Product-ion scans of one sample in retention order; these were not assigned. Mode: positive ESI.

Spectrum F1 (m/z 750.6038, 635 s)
mz_array = [158.9626, 226.9487, 514.4479, 674.5973, 693.3492, 709.3790, 709.5623, 710.3816, 711.3766, 711.4902, 712.3773, 713.3942, 747.6260, 748.6306];
intensity_array = [48, 79, 49, 49, 72, 1000, 49, 432, 430, 51, 206, 78, 90, 72];

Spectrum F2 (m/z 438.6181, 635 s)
mz_array = [90.9776, 214.2445, 242.2816, 262.9083, 263.8091, 301.1807, 341.1628, 361.1799, 363.8052, 371.1660, 372.1755, 406.2478, 421.8304, 436.4952];
intensity_array = [879, 793, 810, 707, 690, 810, 793, 1000, 690, 758, 827, 810, 707, 690];

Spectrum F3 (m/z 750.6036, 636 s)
mz_array = [158.9650, 226.9526, 362.9228, 430.9202, 659.5638, 660.5591, 672.5874, 709.3782, 710.3781, 711.3781, 712.3826, 746.6310, 747.6263, 747.8511];
intensity_array = [216, 160, 105, 90, 225, 150, 93, 1000, 583, 410, 132, 164, 124, 167];

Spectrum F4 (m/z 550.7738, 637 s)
mz_array = [158.9686, 298.3523, 430.8980, 491.5703, 495.2696, 509.3156, 509.9810, 510.0664, 510.3200, 511.3265, 519.3337, 527.9573, 548.5848, 548.6285];
intensity_array = [97, 97, 101, 101, 119, 1000, 108, 101, 539, 97, 125, 97, 99, 97];

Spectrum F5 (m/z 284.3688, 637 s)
mz_array = [124.1077, 127.1496, 138.0675, 153.1256, 162.0366, 180.1470, 185.1512, 186.1950, 201.9839, 215.9346, 217.7541, 218.9183, 261.8936, 264.0392];
intensity_array = [793, 880, 1000, 880, 828, 862, 1000, 966, 741, 776, 1000, 793, 828, 897];

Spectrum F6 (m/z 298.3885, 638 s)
mz_array = [159.9638, 184.8866, 216.9298, 226.9495, 228.0556, 232.0544, 252.8778];
intensity_array = [454, 1000, 333, 398, 426, 343, 731];

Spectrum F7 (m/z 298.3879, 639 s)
mz_array = [159.9739, 162.0087, 168.9266, 182.8893, 184.8918, 231.0552, 253.8754, 254.1782, 281.3162, 296.2602, 296.2874, 296.3233];
intensity_array = [400, 453, 474, 537, 1000, 368, 547, 389, 547, 368, 379, 453];

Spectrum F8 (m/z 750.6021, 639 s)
mz_array = [226.9504, 585.3091, 659.5551, 660.5647, 673.5861, 674.5834, 709.3790, 710.3829, 711.3847, 712.3849, 746.6269, 746.8344, 747.6251, 747.8472];
intensity_array = [144, 63, 146, 69, 70, 74, 1000, 317, 250, 141, 193, 62, 99, 124];

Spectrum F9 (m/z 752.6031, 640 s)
mz_array = [158.9645, 226.9507, 242.9318, 430.9144, 487.4136, 709.3794, 710.3848, 711.3813, 712.3820, 713.3828, 748.4828, 748.6282, 749.6390, 750.6604];
intensity_array = [93, 126, 52, 86, 58, 1000, 514, 577, 365, 174, 58, 60, 65, 231];

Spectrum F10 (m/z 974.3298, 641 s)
mz_array = [226.9506, 294.9358, 332.7411, 362.9260, 430.9140, 438.5017, 493.8985, 494.5639, 495.5671, 496.5734, 566.8912, 702.8674, 838.8320, 872.8380];
intensity_array = [714, 130, 108, 108, 170, 124, 124, 1000, 411, 128, 160, 208, 194, 114];

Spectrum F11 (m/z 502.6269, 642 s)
mz_array = [106.9504, 158.9615, 182.9000, 184.8875, 212.1125, 226.9506, 267.1293, 313.0748, 313.3741, 320.8628, 388.8529, 433.2270, 499.3612, 500.5125];
intensity_array = [268, 228, 232, 570, 224, 960, 224, 333, 298, 750, 425, 246, 338, 1000];

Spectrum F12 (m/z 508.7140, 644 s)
mz_array = [160.9089, 226.9470, 242.2839, 270.3134, 291.8927, 306.8957, 346.9653, 347.7923, 371.1594, 376.8856, 441.2972, 450.5128, 492.5503, 506.5629];
intensity_array = [479, 614, 403, 412, 513, 513, 378, 429, 1000, 420, 605, 471, 420, 378];

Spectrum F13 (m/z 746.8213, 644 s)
mz_array = [226.9500, 227.9505, 362.9275, 429.9369, 608.8837, 659.5547, 660.5647, 672.5895, 673.5945, 693.3523, 709.3796, 710.3795, 711.3769, 744.8369];
intensity_array = [230, 102, 152, 65, 74, 237, 112, 237, 94, 87, 1000, 194, 136, 111];

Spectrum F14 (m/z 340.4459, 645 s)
mz_array = [91.0709, 134.9964, 252.8743, 338.3406];
intensity_array = [481, 392, 353, 1000];

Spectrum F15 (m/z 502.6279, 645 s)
mz_array = [134.0940, 158.9614, 184.8888, 226.9542, 233.1256, 294.9535, 301.1745, 306.1674, 320.8705, 326.8840, 370.0338, 388.8456, 395.2357, 500.5173];
intensity_array = [516, 667, 581, 807, 495, 473, 473, 505, 549, 516, 559, 527, 484, 1000];

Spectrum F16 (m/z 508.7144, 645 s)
mz_array = [196.1700, 226.9570, 254.2766, 264.2657, 282.3160, 284.2909, 303.7942, 318.7973, 372.1765, 373.2367, 459.7838, 493.2667, 493.5584, 506.5614];
intensity_array = [558, 875, 471, 413, 1000, 413, 461, 413, 423, 509, 538, 413, 538, 827];

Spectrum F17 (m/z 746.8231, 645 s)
mz_array = [158.9654, 226.9523, 430.9113, 472.9002, 479.2749, 488.4363, 659.5583, 660.5742, 661.5614, 672.5956, 709.3812, 709.4432, 710.3851, 711.3795];
intensity_array = [133, 125, 76, 73, 79, 129, 296, 146, 88, 185, 1000, 95, 265, 113];

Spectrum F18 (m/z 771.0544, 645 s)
mz_array = [158.9636, 162.0518, 226.9507, 227.9495, 235.1259, 265.9633, 362.9270, 430.9124, 480.3601, 498.9013, 566.8900, 634.8743, 685.5615, 768.5344];
intensity_array = [303, 132, 1000, 162, 105, 114, 167, 305, 101, 173, 366, 193, 138, 134];

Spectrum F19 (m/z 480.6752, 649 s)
mz_array = [213.0177, 256.2653, 271.3312, 286.3410, 301.1296, 341.1710, 373.1289, 414.9250, 441.2970, 441.3700, 442.3079, 462.4584, 478.0471, 478.5800];
intensity_array = [312, 993, 333, 390, 326, 326, 333, 319, 1000, 383, 681, 326, 312, 312];

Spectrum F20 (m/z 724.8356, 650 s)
mz_array = [144.1009, 158.9588, 162.1101, 272.9626, 460.3974, 461.4041, 475.4191, 488.4315, 489.4350, 685.4402, 686.4390, 687.4388, 703.4397, 721.4789];
intensity_array = [199, 149, 150, 109, 572, 301, 224, 945, 338, 1000, 472, 197, 122, 111];

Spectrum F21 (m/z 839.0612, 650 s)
mz_array = [106.9484, 158.9629, 226.9511, 362.3350, 362.9280, 430.9202, 494.5686, 498.8883, 566.8887, 634.8227, 634.8767, 702.8646, 703.8727, 770.8585];
intensity_array = [92, 359, 1000, 94, 102, 231, 146, 102, 344, 139, 208, 337, 92, 97];

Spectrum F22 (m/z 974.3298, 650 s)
mz_array = [106.9504, 158.9673, 226.9499, 362.9301, 430.9138, 470.2874, 494.5652, 495.5678, 498.7571, 498.8904, 635.8859, 702.8676, 744.8513, 770.8558];
intensity_array = [69, 66, 415, 115, 117, 70, 1000, 337, 87, 76, 74, 113, 101, 78];

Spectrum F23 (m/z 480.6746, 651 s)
mz_array = [114.0907, 228.2284, 229.2406, 256.2632, 256.3023, 270.3157, 284.2918, 294.8846, 332.9151, 334.8128, 369.8265, 441.2961, 442.3255, 480.6758];
intensity_array = [237, 441, 237, 1000, 414, 253, 462, 317, 253, 269, 280, 768, 258, 242];

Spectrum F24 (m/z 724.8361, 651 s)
mz_array = [226.9505, 252.8766, 317.8957, 460.3998, 462.4149, 474.4174, 488.4287, 489.4324, 524.8270, 685.4335, 686.4371, 687.4454, 721.4721, 722.4890];
intensity_array = [189, 112, 96, 413, 127, 139, 1000, 410, 101, 658, 458, 147, 174, 187];

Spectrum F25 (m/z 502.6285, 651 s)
mz_array = [158.9622, 184.8905, 226.9492, 233.0219, 252.8757, 301.1844, 320.8598, 365.7816, 371.3302, 375.2221, 407.0827, 437.1343, 442.8712, 500.5169];
intensity_array = [276, 364, 646, 271, 260, 309, 348, 282, 232, 287, 304, 260, 260, 1000];

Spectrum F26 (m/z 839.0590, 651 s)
mz_array = [159.0941, 160.9617, 226.9511, 300.8460, 321.1636, 362.9232, 430.9088, 566.8886, 567.9135, 571.3507, 629.0446, 634.8823, 702.8616, 707.0052];
intensity_array = [101, 166, 1000, 99, 117, 111, 283, 591, 121, 111, 105, 158, 409, 127];

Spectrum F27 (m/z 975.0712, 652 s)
mz_array = [226.9506, 227.9622, 294.9940, 303.2390, 362.9315, 430.9132, 438.5005, 494.5664, 495.5653, 496.5760, 498.8967, 499.9153, 838.8388, 921.8989];
intensity_array = [344, 75, 83, 78, 145, 448, 179, 1000, 542, 137, 89, 87, 131, 78];

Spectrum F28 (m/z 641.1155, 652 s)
mz_array = [200.9500, 284.8174, 330.2448, 347.2540, 372.1796, 404.9078, 478.5294, 505.1399, 566.8863, 584.3748, 611.4240, 638.4816, 639.3567, 639.4034];
intensity_array = [300, 356, 294, 307, 294, 313, 313, 374, 288, 325, 356, 319, 343, 1000];

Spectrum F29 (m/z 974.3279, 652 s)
mz_array = [226.9502, 227.9592, 306.8984, 362.9240, 430.9164, 441.2986, 494.5644, 495.5660, 566.8923, 634.8702, 702.8632, 770.8392, 838.8353, 839.8420];
intensity_array = [363, 68, 89, 116, 79, 89, 1000, 401, 75, 93, 80, 66, 71, 68];

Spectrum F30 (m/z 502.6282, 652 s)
mz_array = [158.9610, 177.0568, 184.8906, 203.0964, 226.9593, 227.9587, 324.3664, 370.3329, 377.1245, 386.8698, 388.8495, 433.2223, 437.2394, 500.5222];
intensity_array = [488, 392, 720, 360, 432, 1000, 392, 392, 432, 368, 688, 368, 376, 904];

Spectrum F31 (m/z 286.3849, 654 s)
mz_array = [111.1220, 113.1328, 182.9671, 192.2212, 193.1575, 198.2176, 226.2230, 239.2007, 243.8358, 243.8815, 245.8752, 256.1005, 266.2825, 284.2938];
intensity_array = [34, 67, 38, 33, 45, 35, 37, 40, 32, 40, 33, 31, 48, 1000];

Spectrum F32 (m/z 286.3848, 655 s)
mz_array = [70.0260, 120.1037, 135.0538, 187.9198, 187.9771, 202.9034, 221.0189, 243.8853, 245.8857, 266.2883, 268.3086, 271.1961, 284.2196, 284.2948];
intensity_array = [58, 43, 48, 42, 40, 43, 41, 50, 49, 41, 40, 42, 50, 1000];

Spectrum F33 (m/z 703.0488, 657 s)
mz_array = [142.8517, 158.9646, 226.9511, 362.9263, 430.9131, 431.9127, 498.9099, 564.4465, 566.8870, 570.8558, 617.5444, 618.5645, 635.4280, 701.4149];
intensity_array = [101, 192, 1000, 306, 992, 165, 147, 140, 120, 105, 151, 134, 132, 118];

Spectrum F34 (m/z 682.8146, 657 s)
mz_array = [107.9629, 135.0099, 226.9537, 242.9201, 323.3028, 346.7908, 362.9314, 421.3239, 443.3987, 447.9042, 457.3539, 498.2806, 551.3253, 664.4720];
intensity_array = [432, 475, 1000, 381, 466, 373, 449, 407, 441, 593, 432, 407, 542, 381];

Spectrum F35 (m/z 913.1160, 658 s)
mz_array = [146.1187, 226.9515, 301.2100, 362.9316, 438.5031, 439.8069, 494.5640, 495.5650, 496.5697, 752.7171, 765.6113, 909.6325, 910.6462, 911.5806];
intensity_array = [117, 286, 97, 107, 399, 107, 1000, 364, 140, 103, 115, 239, 105, 113];

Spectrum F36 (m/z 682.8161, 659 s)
mz_array = [120.0906, 218.1500, 218.9236, 226.9531, 301.1736, 320.8547, 336.9272, 408.9470, 430.9162, 440.2157, 494.5741, 607.3904, 665.3951, 680.4395];
intensity_array = [373, 365, 413, 1000, 381, 389, 349, 444, 373, 381, 452, 476, 357, 397];

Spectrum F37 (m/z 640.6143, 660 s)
mz_array = [158.9652, 169.0838, 182.8941, 252.8816, 283.2810, 362.9211, 430.9386, 472.5062, 498.9091, 545.5370, 558.1668, 598.3522, 619.4439, 637.4854];
intensity_array = [592, 648, 606, 831, 634, 817, 845, 606, 676, 648, 620, 1000, 719, 606];

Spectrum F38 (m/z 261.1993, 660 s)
mz_array = [178.9855, 188.9905, 258.2764, 259.1533, 259.2790];
intensity_array = [679, 887, 660, 792, 1000];

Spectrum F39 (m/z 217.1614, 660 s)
mz_array = [189.1273, 215.0897, 215.1189, 215.1526];
intensity_array = [489, 534, 1000, 614];

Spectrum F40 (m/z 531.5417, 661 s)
mz_array = [114.0991, 144.9282, 158.9637, 226.9495, 253.8764, 348.8276, 356.3334, 362.9253, 471.8030, 528.5470, 529.2562, 529.3776, 529.5419, 529.8011];
intensity_array = [229, 221, 394, 1000, 212, 216, 260, 351, 212, 264, 208, 325, 255, 195];

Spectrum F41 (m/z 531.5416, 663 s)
mz_array = [158.9611, 226.9512, 227.1878, 264.2071, 275.1956, 279.1917, 312.6698, 324.2304, 362.9370, 440.0578, 451.7971, 529.3264, 529.3729, 529.5659];
intensity_array = [456, 1000, 278, 284, 284, 758, 331, 308, 373, 266, 260, 296, 740, 266];

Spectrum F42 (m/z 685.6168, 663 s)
mz_array = [158.9625, 226.9528, 315.1552, 362.9294, 380.8666, 474.4165, 489.8075, 515.3423, 523.6050, 558.7040, 672.6889, 682.6365, 683.4332, 683.6321];
intensity_array = [192, 433, 229, 329, 217, 192, 196, 188, 242, 204, 262, 1000, 492, 583];

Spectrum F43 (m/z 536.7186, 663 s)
mz_array = [128.9687, 165.1309, 226.9487, 245.1178, 270.3169, 310.8076, 467.7271, 479.4179, 492.5636, 518.8217, 533.4137, 533.8286, 534.4074, 534.5909];
intensity_array = [486, 459, 1000, 477, 716, 477, 477, 560, 551, 514, 642, 743, 624, 486];

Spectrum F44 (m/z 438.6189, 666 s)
mz_array = [204.8695, 214.2489, 226.9477, 242.2783, 297.7443, 300.9700, 301.1736, 302.1828, 333.0200, 369.1492, 371.1578, 372.0718, 372.1670, 400.8676];
intensity_array = [438, 419, 438, 419, 438, 591, 981, 419, 429, 467, 1000, 486, 667, 419];

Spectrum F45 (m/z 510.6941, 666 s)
mz_array = [148.9317, 226.9537, 230.2478, 231.2634, 253.2110, 258.2788, 282.3095, 287.3064, 345.9201, 432.3693, 492.5515, 507.3464, 508.5477, 508.5792];
intensity_array = [50, 67, 52, 49, 46, 49, 80, 46, 46, 54, 53, 53, 434, 1000];

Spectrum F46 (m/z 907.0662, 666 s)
mz_array = [158.9642, 226.9511, 362.9228, 410.6590, 430.9159, 443.9266, 494.5654, 495.5730, 498.9029, 566.8857, 634.8815, 634.9915, 702.8616, 770.8467];
intensity_array = [202, 1000, 281, 95, 218, 113, 162, 109, 216, 253, 123, 97, 422, 204];

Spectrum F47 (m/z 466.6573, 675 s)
mz_array = [129.9828, 218.9178, 226.9476, 252.8880, 353.2226, 362.9302, 368.4040, 385.0557, 387.3354, 424.4485, 463.7837, 464.2774, 464.5189, 464.7877];
intensity_array = [244, 256, 372, 256, 250, 311, 333, 261, 250, 261, 278, 761, 1000, 261];

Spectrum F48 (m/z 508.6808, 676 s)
mz_array = [254.2870, 256.2614, 257.2683, 284.2894, 284.3273, 352.2253, 362.9293, 371.1613, 439.1458, 493.5475, 501.3162, 505.3322, 506.5251, 506.5652];
intensity_array = [731, 878, 618, 1000, 447, 479, 488, 504, 739, 618, 455, 496, 878, 918];

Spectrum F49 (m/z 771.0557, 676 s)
mz_array = [108.0803, 158.9643, 226.9504, 284.8140, 362.9279, 430.9172, 498.2010, 498.9049, 566.8883, 634.8696, 702.8518, 767.5213, 768.5258, 769.5214];
intensity_array = [90, 130, 1000, 89, 310, 443, 105, 503, 395, 89, 103, 259, 94, 130];

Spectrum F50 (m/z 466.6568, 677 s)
mz_array = [158.9673, 188.0592, 226.9576, 242.1734, 277.1331, 281.1189, 284.3239, 284.8073, 397.0963, 430.9229, 448.2261, 463.7726, 464.5139, 464.7840];
intensity_array = [355, 362, 290, 311, 297, 355, 290, 449, 333, 362, 311, 326, 1000, 341];

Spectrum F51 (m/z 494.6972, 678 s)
mz_array = [226.9509, 242.2832, 270.3138];
intensity_array = [1000, 559, 439];

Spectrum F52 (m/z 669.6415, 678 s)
mz_array = [136.1218, 143.1776, 156.1313, 158.9615, 173.1546, 226.9505, 283.2597, 338.7962, 362.9259, 430.9094, 489.3487, 498.9022, 667.0089, 667.4896];
intensity_array = [178, 155, 165, 165, 168, 1000, 333, 188, 373, 465, 162, 175, 178, 191];

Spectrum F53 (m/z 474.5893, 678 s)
mz_array = [184.8898, 226.9523, 252.8816, 268.9646, 294.7612, 306.1699, 331.0439, 336.9232, 406.0069, 432.3773, 448.2970, 471.5164, 472.2599, 472.4880];
intensity_array = [529, 558, 326, 297, 275, 384, 290, 435, 290, 341, 485, 319, 362, 1000];

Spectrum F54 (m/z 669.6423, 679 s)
mz_array = [132.9898, 158.9622, 226.9515, 276.1530, 283.2626, 311.2963, 362.9272, 401.9356, 430.9119, 487.0229, 622.8209, 640.9564, 667.2798, 667.3995];
intensity_array = [144, 261, 1000, 150, 205, 230, 662, 144, 491, 144, 150, 184, 169, 175];

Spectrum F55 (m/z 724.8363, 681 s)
mz_array = [162.1112, 320.8598, 379.9348, 460.4005, 461.4078, 474.4137, 488.4294, 489.4284, 592.8196, 685.4341, 686.4395, 687.4426, 721.4833, 722.4763];
intensity_array = [96, 92, 84, 551, 98, 117, 600, 434, 84, 1000, 320, 113, 119, 89];

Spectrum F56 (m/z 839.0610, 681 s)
mz_array = [226.9499, 263.1309, 294.9364, 362.9289, 430.9118, 431.9181, 498.8981, 566.8881, 567.8857, 634.8730, 702.8568, 703.8818, 770.8483, 837.5574];
intensity_array = [1000, 86, 166, 220, 241, 102, 235, 303, 98, 238, 566, 81, 109, 105];

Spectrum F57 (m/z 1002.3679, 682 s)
mz_array = [226.9507, 232.9094, 250.9995, 362.9264, 365.9868, 430.9085, 456.8364, 458.8317, 494.5647, 495.5706, 496.5767, 702.8599, 770.8311, 864.7686];
intensity_array = [429, 83, 83, 139, 85, 100, 156, 90, 1000, 442, 164, 149, 83, 93];

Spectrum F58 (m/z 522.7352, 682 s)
mz_array = [226.9507, 257.1104, 270.3125, 271.3171, 279.1568, 284.3401, 330.8373, 388.8526, 408.8984, 482.1609, 489.3132, 519.5574, 519.8303, 520.5801];
intensity_array = [317, 317, 1000, 311, 338, 358, 317, 419, 324, 344, 317, 317, 608, 905];

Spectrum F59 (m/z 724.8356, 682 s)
mz_array = [149.1283, 226.9518, 320.8623, 460.3981, 474.4160, 475.4175, 488.4306, 489.4310, 490.4456, 562.3110, 685.4347, 686.4385, 721.4586, 722.4691];
intensity_array = [76, 176, 96, 317, 90, 88, 523, 386, 83, 76, 1000, 295, 85, 117];

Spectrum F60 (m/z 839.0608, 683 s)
mz_array = [111.0379, 158.9601, 175.0369, 185.1154, 226.9502, 294.9284, 362.9249, 362.9692, 430.9112, 498.8964, 566.8901, 634.8762, 702.8551, 770.8475];
intensity_array = [63, 138, 69, 68, 1000, 94, 73, 64, 422, 118, 259, 204, 218, 77];

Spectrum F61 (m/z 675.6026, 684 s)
mz_array = [146.1216, 200.9519, 226.9526, 243.9447, 279.1873, 355.1411, 440.9932, 455.1316, 472.9100, 495.5887, 498.9208, 606.3032, 644.6353, 671.6492];
intensity_array = [679, 1000, 778, 556, 630, 741, 593, 568, 642, 605, 704, 556, 543, 568];

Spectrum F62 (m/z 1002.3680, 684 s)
mz_array = [226.9521, 243.9572, 362.9207, 420.8914, 430.9090, 477.2246, 494.5659, 495.5681, 553.3319, 702.8623, 733.8674, 746.6246, 770.8574, 922.9565];
intensity_array = [236, 63, 100, 56, 123, 59, 1000, 302, 58, 86, 59, 64, 77, 56];

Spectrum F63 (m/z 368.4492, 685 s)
mz_array = [184.8873, 252.8742, 282.3160, 283.3195, 284.3193, 298.3092, 301.1733, 308.3303, 309.3307, 313.3264, 324.3260, 326.3408, 327.3428, 366.3727];
intensity_array = [37, 65, 1000, 107, 40, 45, 30, 196, 51, 33, 30, 708, 179, 31];

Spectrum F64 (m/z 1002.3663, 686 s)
mz_array = [158.9612, 200.9501, 226.9527, 242.0776, 242.9204, 362.9229, 430.9077, 467.5552, 494.5668, 495.5728, 496.5635, 634.8781, 702.8619, 770.8571];
intensity_array = [177, 96, 196, 100, 137, 121, 208, 113, 1000, 433, 137, 212, 135, 187];

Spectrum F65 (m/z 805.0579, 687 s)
mz_array = [146.1169, 181.8170, 226.9493, 363.9438, 388.2723, 430.9151, 494.5688, 498.9023, 634.8717, 635.8749, 668.8188, 715.5701, 770.8451, 801.5649];
intensity_array = [273, 107, 1000, 114, 121, 210, 109, 137, 219, 146, 116, 114, 121, 118];

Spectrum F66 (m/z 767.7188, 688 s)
mz_array = [111.0429, 158.9619, 194.9966, 226.9504, 362.9232, 380.7462, 430.9146, 465.2603, 498.9041, 500.3931, 566.8889, 634.8717, 686.4443, 765.6440];
intensity_array = [186, 286, 108, 1000, 166, 106, 441, 114, 203, 130, 205, 147, 137, 141];

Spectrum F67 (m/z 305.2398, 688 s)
mz_array = [151.0694, 172.0286, 233.2290, 235.1290, 245.9445, 262.9671, 263.1576, 303.1074, 303.1451, 303.1912];
intensity_array = [625, 643, 857, 625, 714, 928, 928, 875, 1000, 714];

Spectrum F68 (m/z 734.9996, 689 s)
mz_array = [158.9634, 171.0982, 184.8970, 226.9521, 227.9567, 362.9287, 430.9132, 474.3847, 494.5611, 498.9041, 500.3825, 566.9659, 615.9650, 732.6071];
intensity_array = [293, 102, 123, 1000, 150, 266, 301, 139, 160, 203, 121, 113, 131, 131];

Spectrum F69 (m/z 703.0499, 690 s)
mz_array = [158.9647, 226.9515, 294.9384, 362.9266, 430.9138, 431.9171, 432.9208, 498.9025, 499.8972, 566.8887, 567.8904, 699.4936, 699.6214, 700.5955];
intensity_array = [116, 541, 59, 366, 1000, 81, 58, 279, 57, 181, 58, 58, 57, 56];

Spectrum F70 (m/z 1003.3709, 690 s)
mz_array = [158.9698, 226.9513, 309.2807, 323.9334, 362.9290, 494.5653, 495.5708, 496.5714, 497.5711, 498.9035, 566.8793, 592.8135, 702.8802, 850.2659];
intensity_array = [66, 334, 57, 58, 96, 1000, 464, 110, 68, 99, 85, 74, 84, 60];

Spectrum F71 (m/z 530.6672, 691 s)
mz_array = [158.9615, 226.9513, 259.9227, 276.1499, 294.9436, 298.1735, 362.9268, 431.9277, 434.8676, 483.0312, 491.4198, 495.8538, 528.2949, 528.5559];
intensity_array = [168, 1000, 102, 77, 115, 78, 122, 78, 80, 78, 85, 112, 83, 186];

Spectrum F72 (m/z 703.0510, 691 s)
mz_array = [158.9639, 226.9513, 230.9639, 362.9239, 430.9142, 498.9040, 510.5603, 553.5511, 566.8884, 618.5384, 663.4514, 677.4751, 699.4855, 700.7557];
intensity_array = [281, 924, 80, 151, 1000, 179, 78, 84, 138, 149, 99, 93, 112, 80];

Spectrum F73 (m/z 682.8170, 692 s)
mz_array = [158.9689, 184.8909, 226.9470, 297.2843, 363.9265, 383.1371, 388.8643, 429.2841, 430.9138, 461.4093, 515.9153, 634.9111, 663.4581, 679.4161];
intensity_array = [343, 265, 1000, 283, 265, 289, 271, 337, 464, 422, 283, 307, 404, 289];

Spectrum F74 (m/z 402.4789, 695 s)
mz_array = [123.0807, 132.0826, 150.0905, 197.9740, 218.9232, 266.9656, 268.9949, 275.1551, 311.1823, 400.3968];
intensity_array = [286, 301, 1000, 466, 361, 391, 286, 286, 331, 301];

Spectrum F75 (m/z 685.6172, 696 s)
mz_array = [158.9551, 162.1094, 226.9494, 242.9227, 302.0405, 352.9790, 355.2555, 362.9323, 430.9088, 474.4064, 521.1431, 682.6344, 683.4345, 683.6313];
intensity_array = [275, 300, 581, 413, 306, 275, 419, 456, 350, 462, 312, 944, 1000, 669];

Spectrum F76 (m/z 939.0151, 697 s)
mz_array = [226.9486, 226.9772, 362.9234, 430.9096, 431.9116, 494.5658, 495.5626, 498.8953, 566.8970, 634.8855, 673.5076, 702.8651, 770.8684, 882.7914];
intensity_array = [1000, 109, 222, 222, 118, 111, 152, 174, 199, 127, 109, 145, 165, 109];

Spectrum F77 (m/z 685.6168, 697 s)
mz_array = [108.9804, 194.1266, 214.1530, 226.9525, 243.1776, 401.3380, 433.1973, 501.3010, 551.4609, 650.4270, 682.6304, 683.3247, 683.4398, 683.6402];
intensity_array = [205, 244, 274, 376, 423, 248, 188, 205, 192, 218, 850, 205, 1000, 820];

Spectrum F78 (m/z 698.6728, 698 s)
mz_array = [226.9500, 227.9470, 294.9445, 311.2953, 362.9223, 374.2666, 430.8359, 430.9118, 434.8886, 474.4270, 498.9039, 566.8884, 630.9319, 634.8755];
intensity_array = [1000, 80, 134, 85, 195, 85, 128, 218, 80, 87, 102, 331, 84, 87];

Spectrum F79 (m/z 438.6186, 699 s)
mz_array = [101.0780, 214.2505, 260.0638, 260.7702, 284.2939, 285.3022, 301.1725, 304.8970, 344.6813, 348.4076, 371.1618, 399.2495, 408.7382, 424.8145];
intensity_array = [252, 238, 224, 224, 252, 402, 580, 243, 234, 257, 1000, 262, 248, 234];

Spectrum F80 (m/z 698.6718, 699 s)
mz_array = [158.9622, 226.9513, 227.9517, 289.2396, 362.9277, 430.9160, 498.8998, 563.4775, 564.4819, 566.8858, 584.3739, 634.8782, 669.4662, 696.6459];
intensity_array = [287, 1000, 129, 116, 223, 722, 280, 112, 160, 490, 107, 151, 114, 241];

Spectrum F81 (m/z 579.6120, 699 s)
mz_array = [105.1144, 226.9500, 235.1343, 254.2806, 257.2766, 268.3072, 282.3097, 320.2367, 374.8786, 492.5467, 542.0068, 576.3810, 576.5801, 577.8584];
intensity_array = [602, 879, 566, 1000, 566, 615, 590, 686, 723, 735, 566, 627, 566, 904];

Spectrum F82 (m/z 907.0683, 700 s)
mz_array = [158.9625, 226.9518, 227.9536, 294.9385, 362.9228, 430.9123, 498.8617, 498.8999, 566.8895, 634.8768, 702.8615, 770.8608, 771.8439, 905.5581];
intensity_array = [115, 1000, 120, 322, 148, 258, 89, 163, 152, 478, 386, 93, 131, 157];

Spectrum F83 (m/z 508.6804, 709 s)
mz_array = [226.9546, 240.2757, 254.2840, 255.2858, 256.2631, 282.3212, 284.2977, 286.3469, 326.3400, 326.7355, 343.2827, 362.9402, 371.1633, 469.3501];
intensity_array = [416, 443, 690, 593, 1000, 451, 1000, 443, 443, 469, 478, 443, 690, 469];

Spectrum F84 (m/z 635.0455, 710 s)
mz_array = [90.9795, 158.9620, 226.9497, 227.9515, 294.9368, 299.1913, 361.8682, 362.9266, 430.9153, 498.8983, 500.9113, 631.4599, 633.4097, 633.4507];
intensity_array = [120, 524, 1000, 129, 203, 154, 110, 905, 827, 216, 108, 140, 323, 135];

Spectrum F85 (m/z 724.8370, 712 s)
mz_array = [162.1105, 226.9483, 243.1616, 460.3972, 461.4052, 474.4165, 475.4241, 488.4291, 489.4307, 521.2115, 685.4342, 686.4369, 687.4329, 721.4770];
intensity_array = [177, 233, 201, 543, 410, 289, 227, 914, 935, 177, 1000, 448, 165, 183];

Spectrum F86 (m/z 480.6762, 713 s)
mz_array = [226.9478, 227.2052, 229.2733, 242.2843, 256.2688, 269.1583, 284.2964, 361.1378, 382.3999, 401.3094, 413.0894, 438.3928, 449.9749, 477.2147];
intensity_array = [686, 686, 729, 1000, 858, 743, 643, 786, 814, 686, 715, 657, 686, 900];

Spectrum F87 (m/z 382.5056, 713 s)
mz_array = [157.0150, 158.1533, 179.0051, 206.1271, 216.9173, 240.2816, 277.1756, 346.9344];
intensity_array = [1000, 667, 1000, 852, 852, 926, 685, 741];

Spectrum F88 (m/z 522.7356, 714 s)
mz_array = [216.9215, 252.8711, 264.8570, 270.3139, 320.8667, 337.0039, 362.9400, 388.8567, 413.8340, 498.9198, 518.3630, 519.5582, 520.5817, 521.1300];
intensity_array = [108, 142, 135, 235, 278, 113, 113, 237, 131, 120, 115, 131, 1000, 151];

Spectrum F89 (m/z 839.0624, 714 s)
mz_array = [158.9691, 226.9509, 362.9250, 430.9133, 431.9016, 494.5629, 498.9094, 565.9596, 566.8857, 567.8944, 634.8769, 635.8838, 702.8666, 770.8447];
intensity_array = [138, 1000, 141, 245, 83, 95, 101, 81, 294, 91, 302, 100, 322, 107];

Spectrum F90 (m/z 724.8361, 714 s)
mz_array = [144.1013, 226.9509, 252.8732, 427.3320, 460.3947, 461.3943, 474.4128, 488.4305, 489.4321, 498.9109, 685.4349, 686.4362, 721.4742, 722.6307];
intensity_array = [144, 134, 192, 169, 348, 213, 206, 1000, 221, 132, 374, 241, 272, 109];

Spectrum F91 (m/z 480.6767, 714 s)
mz_array = [197.9681, 242.1173, 256.2979, 266.2772, 343.1327, 364.8872, 381.2853, 383.4012, 410.9450, 436.2086, 441.2833, 454.3712, 478.0716, 478.5359];
intensity_array = [390, 370, 1000, 530, 500, 390, 610, 430, 420, 490, 430, 490, 500, 570];

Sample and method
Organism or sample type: Cyanobacteria
Instrument: maXis
Preparation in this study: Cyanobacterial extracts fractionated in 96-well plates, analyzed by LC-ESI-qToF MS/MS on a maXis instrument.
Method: LC-ESI-qToF MS/MS, maXis
Study: Cyanobacteria
